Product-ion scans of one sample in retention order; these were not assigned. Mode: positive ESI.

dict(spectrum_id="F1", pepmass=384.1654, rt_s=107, mass=[384.166, 382.114, 314.156, 223.117, 222.112, 222.050, 220.021, 189.131, 180.100, 178.060, 177.054, 149.088, 146.033, 145.028], relInt=[31, 1, 1, 9, 100, 2, 1, 1, 1, 5, 49, 2, 2, 15])

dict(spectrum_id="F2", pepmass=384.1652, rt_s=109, mass=[384.165, 369.112, 329.992, 303.082, 263.042, 259.057, 223.108, 222.112, 195.069, 178.060, 177.055, 145.029, 134.998, 125.939], relInt=[44, 6, 4, 10, 3, 4, 5, 100, 3, 4, 53, 9, 4, 4])

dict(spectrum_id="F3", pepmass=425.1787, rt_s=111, mass=[425.176, 423.167, 423.090, 422.180, 315.109, 297.101, 271.120, 261.131, 253.114, 243.122, 242.119, 212.069, 177.057, 176.070], relInt=[100, 13, 4, 3, 11, 4, 14, 6, 6, 8, 15, 4, 5, 8])

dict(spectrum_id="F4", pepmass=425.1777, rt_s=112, mass=[425.180, 423.169, 423.089, 357.122, 315.113, 279.089, 271.122, 253.108, 243.123, 240.926, 229.085, 188.068, 178.049, 167.071], relInt=[100, 15, 5, 5, 15, 7, 12, 8, 6, 5, 5, 5, 7, 5])

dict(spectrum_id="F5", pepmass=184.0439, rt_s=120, mass=[178.058, 177.980, 177.012, 173.040, 162.077, 161.046, 159.967, 159.047, 141.955, 136.954, 133.979, 120.079, 113.964, 97.964], relInt=[21, 25, 10, 17, 11, 16, 100, 12, 56, 11, 15, 11, 21, 20])

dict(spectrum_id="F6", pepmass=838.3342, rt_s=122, mass=[838.343, 810.346, 752.318, 711.045, 690.408, 675.267, 539.780, 536.207, 492.104, 426.176, 305.086, 285.134, 235.109, 177.053], relInt=[100, 8, 8, 9, 8, 7, 8, 11, 8, 10, 9, 16, 11, 9])

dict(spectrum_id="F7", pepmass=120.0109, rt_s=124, mass=[120.010, 96.994], relInt=[100, 39])

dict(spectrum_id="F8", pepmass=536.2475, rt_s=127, mass=[536.247, 521.208, 367.140, 355.117, 325.103, 224.100, 223.095, 207.061, 205.089, 201.051, 179.067, 152.104, 121.064, 121.027], relInt=[100, 6, 7, 6, 8, 22, 46, 7, 9, 8, 8, 17, 11, 30])

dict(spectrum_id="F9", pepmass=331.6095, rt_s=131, mass=[329.105, 320.103, 271.045, 249.107, 239.086, 219.101, 210.024, 177.007, 167.069, 158.996, 157.069, 149.059, 131.089, 98.976], relInt=[61, 100, 9, 15, 7, 15, 7, 28, 37, 7, 7, 12, 9, 10])

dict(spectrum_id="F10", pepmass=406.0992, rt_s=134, mass=[406.104, 369.173, 325.101, 322.970, 303.092, 303.052, 282.100, 261.053, 231.049, 177.053, 167.070, 145.052, 121.028, 85.031], relInt=[100, 11, 12, 10, 11, 13, 18, 12, 19, 11, 16, 12, 12, 17])

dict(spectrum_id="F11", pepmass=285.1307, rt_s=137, mass=[285.129, 273.073, 272.060, 267.174, 264.068, 262.946, 261.001, 226.074, 221.069, 219.020, 212.052, 183.043, 149.106, 138.028], relInt=[100, 28, 5, 5, 5, 8, 5, 5, 10, 6, 8, 5, 8, 5])

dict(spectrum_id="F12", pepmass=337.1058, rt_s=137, mass=[337.104, 314.101, 312.933, 305.099, 276.895, 274.864, 263.052, 257.042, 229.066, 178.031, 177.052, 177.043, 175.044, 158.010], relInt=[100, 5, 9, 13, 6, 4, 8, 4, 4, 5, 7, 6, 5, 4])

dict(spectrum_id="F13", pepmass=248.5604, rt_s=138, mass=[246.059, 245.048, 237.054, 221.032, 219.024, 205.060, 203.024, 185.014, 179.018, 169.923, 158.996, 151.038, 143.001, 124.985], relInt=[47, 7, 31, 19, 6, 6, 34, 10, 12, 6, 8, 100, 7, 11])

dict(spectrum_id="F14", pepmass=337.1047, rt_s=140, mass=[337.103, 333.168, 312.928, 307.114, 306.122, 294.916, 278.067, 255.973, 227.025, 205.127, 204.119, 192.073, 177.052, 147.044], relInt=[100, 6, 10, 6, 6, 6, 6, 8, 6, 11, 6, 6, 11, 6])

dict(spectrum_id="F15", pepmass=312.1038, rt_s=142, mass=[312.107, 303.102, 282.087, 240.082, 235.067, 231.084, 195.016, 177.053, 177.009, 167.068, 151.040, 149.060, 145.030, 123.044], relInt=[100, 31, 12, 37, 12, 12, 14, 35, 21, 36, 30, 18, 18, 14])

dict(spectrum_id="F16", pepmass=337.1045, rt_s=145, mass=[337.104, 304.086, 294.915, 294.069, 287.061, 272.880, 259.057, 246.047, 238.991, 205.040, 187.876, 177.051, 147.039, 86.100], relInt=[100, 5, 5, 4, 12, 5, 10, 7, 5, 10, 5, 6, 5, 5])

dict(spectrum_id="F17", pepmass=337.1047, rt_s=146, mass=[337.105, 335.083, 312.930, 296.917, 294.929, 290.096, 269.039, 264.077, 213.165, 177.050, 175.045, 143.018, 137.099, 87.047], relInt=[100, 7, 13, 8, 9, 7, 7, 7, 7, 8, 8, 6, 7, 8])

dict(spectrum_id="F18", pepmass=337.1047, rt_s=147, mass=[337.105, 312.931, 307.115, 294.909, 279.048, 275.055, 229.067, 195.067, 190.009, 189.027, 172.000, 141.051, 109.025, 107.047], relInt=[100, 8, 7, 9, 6, 7, 10, 6, 7, 11, 7, 10, 11, 8])

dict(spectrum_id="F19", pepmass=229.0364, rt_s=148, mass=[229.035, 220.027, 214.065, 213.059, 212.986, 211.076, 194.977, 187.040, 186.959, 175.040, 153.055, 127.038, 121.026, 97.027], relInt=[87, 33, 48, 28, 27, 50, 28, 46, 30, 61, 68, 100, 43, 27])

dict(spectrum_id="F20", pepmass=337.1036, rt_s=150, mass=[337.104, 335.062, 315.057, 313.871, 304.084, 296.054, 295.046, 294.921, 252.027, 237.032, 224.013, 189.008, 177.056, 167.071], relInt=[100, 4, 4, 4, 4, 4, 4, 4, 4, 5, 4, 4, 16, 5])

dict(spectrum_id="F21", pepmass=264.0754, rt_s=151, mass=[255.066, 247.098, 237.024, 230.062, 223.090, 221.051, 212.048, 205.086, 203.021, 189.011, 124.993, 121.028, 98.979, 85.027], relInt=[36, 16, 30, 76, 31, 50, 49, 100, 30, 31, 20, 73, 19, 20])

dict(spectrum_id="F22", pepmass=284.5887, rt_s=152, mass=[264.075, 255.070, 239.040, 237.029, 230.060, 223.099, 221.057, 212.052, 205.084, 203.024, 179.019, 161.011, 158.993, 121.027], relInt=[30, 36, 27, 24, 25, 33, 64, 39, 100, 17, 15, 13, 14, 59])

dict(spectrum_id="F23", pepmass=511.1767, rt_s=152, mass=[511.176, 509.184, 508.182, 426.147, 425.141, 407.119, 281.081, 260.126, 242.116, 223.097, 207.066, 188.070, 175.036, 121.027], relInt=[100, 10, 26, 17, 62, 5, 7, 5, 10, 10, 27, 7, 5, 5])

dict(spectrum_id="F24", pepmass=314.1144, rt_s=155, mass=[311.062, 305.104, 285.062, 271.145, 243.084, 209.130, 179.088, 173.063, 170.045, 151.031, 149.056, 137.059, 122.053, 95.048], relInt=[16, 44, 15, 15, 20, 17, 15, 14, 14, 14, 62, 100, 14, 15])

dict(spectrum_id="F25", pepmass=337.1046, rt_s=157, mass=[337.101, 330.931, 326.066, 323.965, 313.918, 310.893, 305.086, 285.063, 261.012, 238.993, 214.039, 212.943, 177.058, 147.122], relInt=[100, 8, 8, 9, 7, 7, 12, 9, 7, 7, 7, 8, 7, 7])

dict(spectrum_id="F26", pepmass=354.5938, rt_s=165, mass=[343.088, 334.086, 325.078, 304.089, 303.089, 261.051, 231.054, 202.039, 201.052, 178.056, 177.056, 153.019, 137.060, 85.029], relInt=[100, 62, 61, 15, 22, 15, 17, 16, 23, 20, 40, 25, 18, 16])

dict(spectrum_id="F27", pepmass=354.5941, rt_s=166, mass=[352.079, 344.067, 343.086, 334.083, 325.077, 304.087, 303.086, 257.012, 237.028, 222.971, 219.020, 177.059, 153.017, 137.063], relInt=[11, 12, 100, 43, 78, 13, 55, 14, 19, 11, 28, 20, 65, 21])

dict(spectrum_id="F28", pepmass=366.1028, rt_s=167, mass=[343.086, 335.084, 334.081, 325.077, 304.087, 303.086, 237.026, 219.017, 207.067, 179.027, 177.055, 175.037, 161.013, 153.017], relInt=[100, 8, 50, 45, 8, 51, 8, 14, 34, 7, 26, 15, 7, 37])

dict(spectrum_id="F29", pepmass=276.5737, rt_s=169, mass=[265.064, 263.042, 256.058, 234.950, 231.053, 222.046, 221.034, 213.042, 207.063, 203.022, 179.070, 175.040, 161.012, 147.044], relInt=[29, 13, 61, 17, 18, 49, 35, 24, 100, 41, 12, 46, 24, 21])

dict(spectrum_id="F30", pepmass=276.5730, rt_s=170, mass=[265.065, 256.057, 252.962, 234.954, 231.050, 222.050, 216.939, 207.064, 203.022, 198.928, 177.006, 175.036, 143.003, 124.992], relInt=[33, 57, 21, 57, 42, 54, 20, 100, 43, 19, 21, 38, 21, 27])

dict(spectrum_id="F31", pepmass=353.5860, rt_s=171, mass=[333.068, 303.093, 301.067, 286.083, 280.025, 257.073, 219.017, 201.053, 193.080, 180.070, 173.094, 167.065, 163.037, 127.039], relInt=[37, 31, 100, 17, 18, 16, 20, 18, 17, 16, 17, 29, 18, 24])

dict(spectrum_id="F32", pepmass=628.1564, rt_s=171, mass=[628.149, 610.184, 609.184, 479.103, 463.119, 449.140, 393.044, 375.037, 303.086, 302.077, 301.070, 219.102, 207.063, 177.054], relInt=[20, 12, 32, 12, 16, 12, 29, 33, 33, 13, 100, 28, 36, 32])

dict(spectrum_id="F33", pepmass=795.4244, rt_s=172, mass=[795.429, 793.259, 791.319, 601.211, 398.175, 355.126, 337.114, 284.143, 219.100, 214.134, 201.055, 167.070, 146.856, 96.876], relInt=[100, 8, 8, 13, 14, 10, 12, 8, 9, 8, 8, 9, 8, 8])

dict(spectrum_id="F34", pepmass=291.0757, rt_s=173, mass=[282.065, 270.091, 265.086, 262.062, 257.319, 251.065, 232.918, 222.026, 204.948, 204.019, 203.990, 201.050, 176.028, 158.010], relInt=[13, 14, 23, 14, 13, 37, 20, 100, 12, 33, 15, 22, 12, 22])

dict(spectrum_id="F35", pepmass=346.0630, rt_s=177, mass=[346.064, 332.055, 328.112, 324.068, 316.057, 315.038, 284.051, 274.767, 261.068, 261.027, 219.003, 201.008, 157.025, 143.000], relInt=[100, 49, 8, 12, 14, 9, 9, 9, 13, 21, 10, 10, 23, 9])

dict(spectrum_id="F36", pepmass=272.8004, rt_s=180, mass=[272.800, 267.120, 265.132, 252.959, 252.113, 234.945, 230.079, 226.100, 226.033, 215.041, 198.934, 170.055, 131.071, 130.065], relInt=[100, 7, 18, 7, 9, 12, 9, 9, 7, 8, 7, 7, 8, 74])

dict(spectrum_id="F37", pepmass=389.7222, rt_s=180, mass=[389.723, 381.213, 376.219, 375.727, 354.200, 349.135, 341.210, 340.203, 298.168, 210.145, 207.103, 177.055, 141.102, 130.065], relInt=[100, 5, 8, 22, 9, 6, 6, 6, 5, 6, 5, 5, 4, 12])

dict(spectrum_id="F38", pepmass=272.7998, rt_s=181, mass=[272.799, 267.121, 253.156, 234.950, 231.091, 228.055, 219.901, 219.096, 209.953, 206.078, 155.066, 148.050, 130.066, 109.061], relInt=[100, 16, 13, 16, 12, 11, 14, 11, 13, 12, 19, 13, 59, 13])

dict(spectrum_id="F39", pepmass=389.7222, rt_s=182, mass=[389.721, 369.154, 353.717, 340.719, 340.204, 327.147, 312.163, 310.982, 273.783, 254.044, 234.990, 219.099, 189.095, 167.069], relInt=[100, 21, 26, 30, 25, 24, 18, 21, 17, 17, 17, 19, 22, 17])

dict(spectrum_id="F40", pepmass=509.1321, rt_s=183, mass=[509.129, 495.175, 494.180, 473.225, 433.157, 307.127, 281.083, 269.072, 269.035, 207.066, 191.082, 177.056, 175.035, 165.089], relInt=[58, 23, 100, 21, 16, 13, 29, 13, 17, 50, 19, 35, 18, 17])

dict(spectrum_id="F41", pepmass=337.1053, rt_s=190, mass=[337.103, 312.927, 303.086, 298.036, 296.923, 294.915, 294.082, 270.088, 257.029, 224.042, 201.009, 187.075, 177.053, 121.027], relInt=[100, 10, 7, 7, 4, 12, 6, 5, 6, 6, 5, 4, 7, 4])

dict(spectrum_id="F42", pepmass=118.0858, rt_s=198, mass=[118.087], relInt=[100])

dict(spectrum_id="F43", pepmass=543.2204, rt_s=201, mass=[543.220, 519.016, 510.001, 507.497, 499.221, 498.747, 498.499, 447.203, 429.186, 312.934, 301.860, 287.045, 200.049, 177.054], relInt=[100, 18, 8, 48, 18, 12, 17, 13, 32, 8, 7, 8, 8, 13])

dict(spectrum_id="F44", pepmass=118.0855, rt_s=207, mass=[118.086, 79.000], relInt=[100, 10])

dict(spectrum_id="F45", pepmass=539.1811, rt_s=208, mass=[539.180, 510.002, 507.501, 498.496, 464.154, 392.116, 377.117, 309.057, 307.113, 207.069, 189.093, 161.061, 122.032, 121.028], relInt=[40, 9, 18, 22, 6, 12, 44, 10, 7, 6, 6, 8, 6, 100])

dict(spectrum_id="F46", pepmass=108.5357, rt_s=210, mass=[100.410, 98.511, 96.008, 95.004, 87.004], relInt=[5, 100, 43, 10, 29])

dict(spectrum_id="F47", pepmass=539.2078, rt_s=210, mass=[539.208, 518.999, 514.191, 508.007, 507.496, 498.499, 454.175, 453.172, 453.128, 435.167, 395.481, 306.082, 177.054, 121.028], relInt=[100, 11, 8, 18, 20, 12, 19, 71, 12, 15, 8, 8, 9, 17])

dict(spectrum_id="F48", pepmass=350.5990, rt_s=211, mass=[326.114, 325.105, 324.083, 315.080, 305.083, 293.079, 281.066, 272.062, 263.053, 233.057, 203.021, 201.053, 177.008, 137.058], relInt=[12, 42, 11, 100, 11, 14, 29, 39, 17, 17, 14, 16, 13, 12])

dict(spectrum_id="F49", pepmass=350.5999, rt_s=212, mass=[338.105, 337.104, 331.096, 325.103, 324.083, 315.082, 305.078, 281.068, 272.063, 270.042, 263.046, 234.066, 221.032, 137.061], relInt=[7, 9, 7, 34, 11, 100, 9, 22, 11, 7, 14, 7, 11, 10])

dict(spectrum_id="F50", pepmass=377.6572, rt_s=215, mass=[377.657, 369.154, 368.654, 363.658, 362.656, 354.657, 352.008, 321.152, 313.147, 296.123, 291.115, 282.106, 262.111, 195.030], relInt=[100, 8, 19, 3, 8, 3, 2, 2, 2, 3, 3, 2, 2, 2])

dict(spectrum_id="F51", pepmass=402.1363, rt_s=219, mass=[402.133, 353.178, 350.116, 316.088, 296.010, 289.084, 269.086, 255.019, 217.064, 215.036, 213.052, 155.079, 145.068, 105.033], relInt=[27, 19, 34, 17, 17, 21, 42, 17, 18, 17, 18, 16, 16, 100])

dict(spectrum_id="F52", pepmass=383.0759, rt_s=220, mass=[383.079, 380.351, 379.070, 360.867, 349.955, 330.259, 328.089, 320.061, 260.885, 251.048, 177.056, 121.025, 106.035, 105.033], relInt=[19, 5, 10, 7, 6, 7, 5, 5, 7, 6, 7, 7, 11, 100])

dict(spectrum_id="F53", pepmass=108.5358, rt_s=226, mass=[103.972, 95.995, 95.012, 87.003], relInt=[86, 100, 88, 57])

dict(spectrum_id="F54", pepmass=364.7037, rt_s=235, mass=[356.115, 355.170, 354.176, 354.137, 332.680, 323.166, 321.858, 309.119, 273.113, 188.104, 185.089, 136.072, 126.055, 86.096], relInt=[10, 11, 21, 11, 15, 11, 11, 11, 11, 11, 11, 13, 13, 100])

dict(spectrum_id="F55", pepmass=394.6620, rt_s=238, mass=[383.153, 369.661, 305.072, 287.171, 279.143, 277.088, 270.139, 261.132, 260.121, 251.118, 204.094, 197.018, 183.043, 167.036], relInt=[16, 13, 14, 14, 100, 12, 16, 14, 12, 13, 16, 12, 12, 11])

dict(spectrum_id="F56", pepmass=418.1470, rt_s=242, mass=[418.149, 413.153, 399.716, 396.865, 393.009, 380.857, 376.088, 359.118, 354.897, 321.074, 313.322, 228.192, 207.978, 201.039], relInt=[100, 8, 9, 8, 7, 8, 8, 12, 8, 8, 8, 8, 9, 9])

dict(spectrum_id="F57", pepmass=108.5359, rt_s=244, mass=[95.031, 87.005, 86.989], relInt=[78, 100, 78])

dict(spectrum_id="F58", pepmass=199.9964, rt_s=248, mass=[199.993, 194.990, 194.046, 192.113, 182.084, 176.987, 176.966, 176.020, 175.971, 158.956, 158.001, 152.987, 140.962, 125.002], relInt=[100, 41, 16, 13, 14, 18, 38, 35, 38, 11, 36, 13, 16, 18])

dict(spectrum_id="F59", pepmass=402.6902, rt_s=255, mass=[402.690, 389.194, 388.692, 380.186, 367.154, 353.676, 353.172, 353.156, 340.166, 339.155, 338.661, 338.158, 131.066, 130.065], relInt=[100, 1, 4, 1, 1, 1, 1, 1, 1, 1, 1, 1, 1, 10])

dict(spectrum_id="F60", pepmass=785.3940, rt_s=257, mass=[785.401, 768.453, 767.410, 766.426, 761.415, 760.408, 575.138, 474.175, 468.257, 403.192, 402.691, 377.199, 284.136, 256.142], relInt=[22, 17, 21, 100, 21, 59, 16, 16, 23, 45, 31, 17, 22, 17])

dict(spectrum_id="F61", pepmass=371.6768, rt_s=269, mass=[371.677, 362.663, 350.158, 349.668, 341.168, 335.661, 329.888, 328.150, 327.652, 318.076, 312.111, 242.092, 241.057, 214.105], relInt=[100, 3, 4, 12, 3, 3, 3, 4, 8, 4, 3, 3, 4, 3])

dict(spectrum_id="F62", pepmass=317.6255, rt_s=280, mass=[306.121, 295.115, 283.102, 274.086, 252.101, 243.084, 235.092, 229.083, 220.095, 216.109, 208.084, 207.105, 149.058, 139.965], relInt=[20, 29, 100, 19, 51, 17, 22, 17, 18, 23, 22, 22, 17, 18])

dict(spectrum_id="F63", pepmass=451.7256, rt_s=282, mass=[451.729, 437.724, 432.828, 402.216, 370.879, 358.670, 346.667, 345.673, 343.674, 312.097, 306.105, 248.097, 224.782, 155.000], relInt=[100, 6, 2, 3, 4, 3, 3, 3, 2, 3, 3, 4, 3, 3])

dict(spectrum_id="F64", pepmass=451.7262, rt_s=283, mass=[451.726, 438.231, 437.736, 409.694, 403.206, 402.706, 388.885, 376.129, 352.673, 346.171, 296.235, 268.093, 229.750, 130.063], relInt=[100, 9, 23, 7, 7, 13, 5, 5, 9, 7, 5, 5, 5, 17])

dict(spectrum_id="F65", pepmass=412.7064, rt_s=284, mass=[412.702, 411.202, 410.702, 410.200, 409.702, 402.704, 396.705, 396.202, 374.179, 360.682, 345.669, 332.170, 131.066, 130.065], relInt=[7, 10, 33, 100, 3, 2, 2, 7, 2, 4, 2, 2, 2, 16])

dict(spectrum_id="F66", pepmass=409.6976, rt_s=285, mass=[409.698, 395.698, 388.891, 374.680, 374.176, 367.192, 360.685, 360.183, 338.166, 331.672, 212.085, 170.061, 131.067, 130.065], relInt=[100, 2, 1, 1, 1, 1, 1, 1, 1, 1, 1, 1, 1, 7])

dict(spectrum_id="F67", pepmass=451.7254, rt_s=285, mass=[451.727, 438.228, 416.928, 403.214, 388.889, 388.190, 352.872, 345.660, 338.651, 291.153, 274.117, 243.070, 221.100, 130.067], relInt=[100, 6, 5, 5, 8, 6, 5, 6, 5, 5, 5, 5, 6, 5])

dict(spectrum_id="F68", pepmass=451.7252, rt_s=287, mass=[451.729, 438.222, 437.723, 432.862, 424.081, 416.341, 394.698, 318.166, 314.926, 310.154, 301.138, 295.192, 175.120, 127.086], relInt=[100, 9, 7, 7, 5, 6, 6, 5, 6, 11, 6, 5, 5, 5])

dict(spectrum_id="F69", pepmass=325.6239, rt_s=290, mass=[315.103, 301.086, 297.126, 285.104, 271.096, 270.912, 255.062, 242.051, 239.079, 219.082, 217.049, 209.109, 135.043, 88.967], relInt=[45, 41, 48, 34, 100, 38, 69, 36, 45, 43, 42, 37, 35, 38])

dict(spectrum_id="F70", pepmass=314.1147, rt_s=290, mass=[294.103, 291.100, 289.104, 285.095, 283.104, 282.092, 273.088, 260.096, 251.093, 197.082, 193.100, 150.066, 149.060, 142.021], relInt=[6, 10, 13, 6, 6, 100, 13, 17, 6, 6, 8, 7, 33, 9])

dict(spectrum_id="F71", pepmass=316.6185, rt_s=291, mass=[294.106, 291.106, 285.101, 283.097, 282.092, 273.087, 272.881, 260.111, 238.089, 229.095, 216.079, 207.086, 195.072, 149.056], relInt=[27, 7, 6, 11, 100, 12, 6, 6, 6, 5, 6, 6, 5, 17])

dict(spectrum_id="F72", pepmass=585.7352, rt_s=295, mass=[585.735, 577.225, 540.733, 515.437, 514.223, 436.159, 417.173, 410.355, 388.104, 351.136, 259.083, 170.062, 131.065, 130.067], relInt=[100, 4, 4, 4, 10, 5, 4, 4, 4, 4, 4, 7, 5, 14])

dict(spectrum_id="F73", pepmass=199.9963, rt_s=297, mass=[199.997, 198.066, 194.993, 194.051, 181.985, 176.981, 176.014, 175.971, 158.967, 157.997, 140.031, 137.956, 134.987, 106.995], relInt=[100, 10, 27, 18, 12, 47, 14, 33, 19, 11, 12, 9, 19, 12])

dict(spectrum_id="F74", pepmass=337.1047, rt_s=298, mass=[337.108, 330.946, 318.884, 315.019, 314.923, 312.924, 309.897, 308.906, 299.904, 294.101, 289.019, 265.946, 250.935, 177.056], relInt=[100, 8, 9, 9, 9, 21, 9, 14, 9, 10, 8, 9, 18, 13])

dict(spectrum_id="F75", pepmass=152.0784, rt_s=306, mass=[152.080, 146.033, 142.065, 138.069, 134.930, 129.060, 125.028, 123.061, 120.057, 111.051, 110.072, 107.002, 97.120, 84.012], relInt=[100, 35, 18, 21, 23, 21, 25, 30, 25, 43, 15, 21, 22, 17])

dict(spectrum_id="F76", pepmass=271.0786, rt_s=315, mass=[267.104, 260.072, 252.055, 251.040, 248.071, 242.043, 236.017, 233.041, 231.027, 224.035, 221.066, 212.030, 196.040, 194.028], relInt=[31, 46, 32, 100, 18, 63, 31, 42, 16, 34, 15, 16, 17, 16])

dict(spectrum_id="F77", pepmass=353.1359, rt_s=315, mass=[353.133, 345.092, 322.376, 308.096, 278.815, 269.101, 267.108, 267.077, 258.087, 230.082, 207.088, 195.090, 179.057, 165.070], relInt=[100, 12, 11, 15, 13, 11, 29, 17, 14, 12, 11, 16, 11, 12])

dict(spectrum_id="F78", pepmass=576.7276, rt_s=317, mass=[576.726, 568.730, 567.971, 559.269, 545.733, 537.216, 534.977, 505.218, 484.190, 365.103, 336.084, 313.904, 187.096, 130.067], relInt=[100, 7, 5, 5, 7, 5, 7, 6, 5, 5, 5, 5, 11, 17])

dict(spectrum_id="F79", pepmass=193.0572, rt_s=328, mass=[193.056, 190.066, 186.064, 182.065, 179.048, 178.054, 175.040, 170.042, 170.009, 161.033, 136.044, 135.040, 116.927, 114.971], relInt=[34, 20, 12, 12, 13, 13, 14, 100, 16, 30, 14, 17, 13, 13])

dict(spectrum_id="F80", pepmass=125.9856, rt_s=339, mass=[125.985, 115.938, 102.969, 84.959], relInt=[6, 9, 24, 100])

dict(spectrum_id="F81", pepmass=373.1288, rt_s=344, mass=[373.133, 354.880, 343.079, 332.734, 330.080, 328.054, 328.000, 327.156, 300.059, 287.112, 271.067, 262.876, 187.077, 183.028], relInt=[100, 9, 23, 9, 10, 9, 9, 10, 9, 10, 12, 10, 11, 17])

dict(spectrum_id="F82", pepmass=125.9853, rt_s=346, mass=[120.974, 114.030, 102.971, 84.959], relInt=[10, 9, 29, 100])

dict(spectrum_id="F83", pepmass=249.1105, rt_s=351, mass=[249.110, 241.002, 237.074, 231.090, 229.757, 226.961, 224.082, 223.012, 220.030, 209.948, 205.139, 202.912, 163.022, 135.939], relInt=[100, 3, 4, 4, 3, 4, 6, 6, 3, 12, 4, 4, 4, 3])

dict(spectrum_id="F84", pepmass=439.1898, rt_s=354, mass=[439.190, 389.863, 367.099, 358.677, 358.163, 350.404, 311.063, 277.137, 228.056, 164.024, 156.035, 147.042, 130.972, 119.091], relInt=[100, 9, 9, 23, 39, 10, 10, 22, 9, 9, 24, 9, 10, 9])

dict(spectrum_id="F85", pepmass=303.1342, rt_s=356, mass=[303.132, 288.123, 281.943, 279.923, 261.078, 259.095, 172.058, 166.079, 152.070, 151.060, 150.057, 135.052, 124.075, 122.034], relInt=[100, 17, 10, 10, 10, 8, 9, 11, 9, 27, 9, 11, 15, 9])

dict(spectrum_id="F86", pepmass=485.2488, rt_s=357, mass=[485.251, 479.758, 446.866, 430.845, 430.299, 429.865, 428.855, 410.148, 410.002, 368.888, 365.205, 350.875, 287.858, 232.863], relInt=[100, 18, 45, 23, 15, 16, 29, 13, 14, 13, 20, 17, 14, 20])

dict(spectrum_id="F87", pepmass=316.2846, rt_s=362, mass=[312.095, 303.945, 298.270, 292.888, 287.081, 286.070, 280.261, 269.973, 260.901, 232.936, 226.109, 226.029, 168.037, 149.061], relInt=[21, 12, 15, 12, 12, 43, 17, 13, 12, 22, 14, 18, 12, 100])

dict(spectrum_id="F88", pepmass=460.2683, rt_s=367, mass=[460.269, 431.354, 416.204, 415.212, 407.228, 373.129, 371.880, 370.377, 298.877, 281.137, 262.844, 135.079, 119.085, 91.042], relInt=[46, 7, 10, 85, 8, 10, 9, 7, 7, 17, 7, 19, 100, 7])

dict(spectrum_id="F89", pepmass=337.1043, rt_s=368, mass=[337.106, 330.911, 317.081, 314.924, 294.909, 285.017, 276.907, 259.097, 248.942, 246.919, 240.901, 238.052, 228.924, 162.059], relInt=[100, 10, 8, 10, 12, 8, 15, 14, 10, 10, 8, 8, 10, 8])

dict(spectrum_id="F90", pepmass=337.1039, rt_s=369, mass=[337.106, 335.065, 324.084, 321.886, 319.695, 316.977, 312.904, 308.911, 294.925, 290.897, 277.901, 264.069, 198.026, 195.058], relInt=[100, 7, 8, 12, 8, 7, 6, 15, 11, 6, 9, 7, 10, 7])

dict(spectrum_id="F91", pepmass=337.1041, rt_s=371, mass=[337.107, 333.069, 326.912, 317.395, 313.936, 312.932, 305.075, 299.080, 281.916, 272.134, 256.946, 252.964, 185.021, 123.079], relInt=[100, 6, 6, 7, 9, 6, 8, 6, 9, 7, 8, 6, 11, 7])

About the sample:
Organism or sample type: Citrus sinensis
Instrument: maXis 4G
Preparation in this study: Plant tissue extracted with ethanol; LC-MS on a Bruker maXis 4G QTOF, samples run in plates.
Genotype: rootstock: Swingle
Material: Budwood
Strain: Valencia
Hlb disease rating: 5
Health: Sick
Dataset: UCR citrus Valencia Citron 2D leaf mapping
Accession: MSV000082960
